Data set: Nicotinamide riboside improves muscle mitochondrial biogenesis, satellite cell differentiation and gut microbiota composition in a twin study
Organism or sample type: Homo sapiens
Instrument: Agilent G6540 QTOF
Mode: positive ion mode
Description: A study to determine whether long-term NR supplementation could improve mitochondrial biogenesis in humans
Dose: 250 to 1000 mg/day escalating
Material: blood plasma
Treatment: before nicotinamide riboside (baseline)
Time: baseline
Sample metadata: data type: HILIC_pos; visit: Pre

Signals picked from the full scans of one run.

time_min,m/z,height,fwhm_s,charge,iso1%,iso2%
0.08,369.348,4.4e2,7,-,-,-
0.09,615.482,6.2e2,7,-,-,-
0.11,157.169,6.1e2,6,-,-,-
0.11,155.118,5.9e2,13,-,-,-
0.13,169.086,4.0e2,17,-,-,-
0.14,285.300,9.9e2,7,-,-,-
0.14,183.101,5.3e2,7,-,-,-
0.14,325.209,3.8e2,4,-,-,-
0.14,223.989,3.8e2,3,-,-,-
0.15,272.230,5.9e2,7,-,-,-
0.16,334.307,6.3e2,15,-,-,-
0.16,294.207,4.7e2,4,-,-,-
0.17,230.178,4.8e2,9,-,-,-
0.17,235.134,4.3e2,6,-,-,-
0.17,167.116,4.0e2,4,-,-,-
0.18,428.383,8.3e2,13,-,-,-
0.18,346.133,5.3e2,15,-,-,-
0.18,210.161,5.2e2,9,-,-,-
0.18,344.227,5.1e2,10,-,-,-
0.19,542.431,5.4e2,12,-,-,-
0.19,586.452,4.1e2,4,-,-,-
0.20,300.208,6.0e2,8,-,-,-
0.20,440.375,5.2e2,5,-,-,-
0.20,228.231,5.0e2,15,-,-,-
0.20,629.500,4.7e2,8,-,-,-
0.21,294.253,6.2e2,7,-,-,-
0.21,319.288,5.6e2,13,-,-,-
0.21,209.199,4.2e2,6,-,-,-
0.22,421.358,4.9e2,8,-,-,-
0.22,125.071,4.6e2,15,-,-,-
0.22,126.110,4.6e2,16,-,-,-
0.22,372.347,4.3e2,13,-,-,-
0.22,272.257,3.9e2,5,-,-,-
0.22,201.102,3.7e2,6,-,-,-
0.23,185.165,7.3e2,5,-,-,-
0.23,325.203,4.6e2,7,-,-,-
0.23,343.297,3.8e2,12,-,-,-
0.24,227.171,1.5e3,7,-,-,-
0.24,365.342,6.9e2,3,-,-,-
0.24,364.306,6.8e2,4,-,-,-
